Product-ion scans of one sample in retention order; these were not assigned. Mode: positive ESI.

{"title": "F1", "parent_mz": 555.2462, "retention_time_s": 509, "mz": [254.0428, 463.1965, 481.2081, 499.2162, 500.2217, 519.2238, 537.2321, 538.2343, 553.2260, 555.2427], "RelativeIntensity": [5, 5, 6, 14, 6, 5, 36, 20, 8, 100]}

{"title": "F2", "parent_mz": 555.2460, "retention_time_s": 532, "mz": [481.2083, 499.2175, 500.2208, 537.2352, 539.2562, 555.2420], "RelativeIntensity": [13, 12, 6, 5, 7, 100]}

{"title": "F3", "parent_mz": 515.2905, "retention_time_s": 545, "mz": [167.0286, 193.1604, 226.1012, 242.0585, 268.1914, 301.1327, 319.1827, 320.1845, 394.2151, 395.2187, 412.2235, 413.2293, 471.2978, 472.3025], "RelativeIntensity": [39, 11, 10, 31, 11, 48, 43, 9, 33, 14, 16, 10, 100, 30]}

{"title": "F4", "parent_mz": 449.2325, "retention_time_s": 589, "mz": [162.0232, 175.1478, 193.1603, 197.1350, 199.1528, 216.0699, 223.1507, 268.1896, 280.1725, 286.1836, 300.1629, 314.1762, 315.1819, 326.1772], "RelativeIntensity": [100, 11, 16, 15, 13, 8, 9, 29, 20, 37, 11, 44, 15, 30]}

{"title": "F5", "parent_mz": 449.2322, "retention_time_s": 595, "mz": [162.0232, 163.0262, 193.1589, 268.1899, 302.1784, 314.1781, 326.1783, 337.2520, 385.2145, 389.2104, 412.2835, 430.2947, 431.2194, 432.2235], "RelativeIntensity": [100, 14, 24, 35, 24, 30, 34, 15, 18, 34, 48, 20, 99, 22]}

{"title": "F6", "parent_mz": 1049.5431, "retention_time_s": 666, "mz": [200.9527, 226.9495, 1029.5121, 1030.5138, 1031.5287, 1032.5299, 1033.5510, 1045.5083, 1046.5184, 1047.5253, 1049.5361], "RelativeIntensity": [5, 5, 12, 6, 23, 14, 4, 18, 12, 53, 100]}

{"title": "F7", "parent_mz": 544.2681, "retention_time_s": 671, "mz": [200.9525, 269.2089, 541.2588, 544.2668], "RelativeIntensity": [1, 3, 1, 100]}

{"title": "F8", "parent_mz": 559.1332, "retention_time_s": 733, "mz": [207.0336, 208.0330, 209.0306, 223.0645, 266.9985, 267.9996, 268.9966, 281.0520, 282.0505, 283.0472, 355.0701, 356.0695, 357.0663, 559.1297], "RelativeIntensity": [6, 3, 3, 6, 7, 4, 5, 4, 4, 7, 6, 8, 6, 100]}

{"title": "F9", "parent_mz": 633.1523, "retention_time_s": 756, "mz": [207.0327, 223.0639, 266.9987, 267.9999, 268.9975, 281.0507, 282.0507, 341.0169, 342.0186, 343.0160, 355.0692, 356.0699, 357.0675, 633.1486], "RelativeIntensity": [5, 7, 9, 4, 3, 6, 3, 4, 3, 3, 12, 8, 10, 100]}

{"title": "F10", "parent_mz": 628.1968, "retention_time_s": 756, "mz": [207.0331, 223.0642, 224.0647, 266.9996, 267.9996, 281.0512, 282.0523, 285.0094, 341.0177, 342.0188, 343.0146, 355.0693, 356.0702, 357.0677], "RelativeIntensity": [28, 37, 8, 60, 14, 49, 12, 10, 28, 10, 8, 100, 29, 21]}

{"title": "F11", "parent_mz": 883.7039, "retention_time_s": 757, "mz": [226.9515, 881.7044, 883.7005], "RelativeIntensity": [5, 30, 100]}

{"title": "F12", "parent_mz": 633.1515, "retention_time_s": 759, "mz": [207.0321, 223.0638, 266.9990, 267.9999, 268.9959, 281.0509, 282.0511, 283.0504, 341.0171, 342.0172, 355.0685, 356.0713, 357.0669, 633.1490], "RelativeIntensity": [5, 6, 9, 4, 5, 6, 8, 4, 4, 3, 14, 11, 7, 100]}

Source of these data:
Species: Streptomyces
Acquired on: Bruker maXis ESI Quadrupole TOF
This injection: medium: YPM agar; extract: methanol, solid phase extraction; material: agar culture extract
Accession: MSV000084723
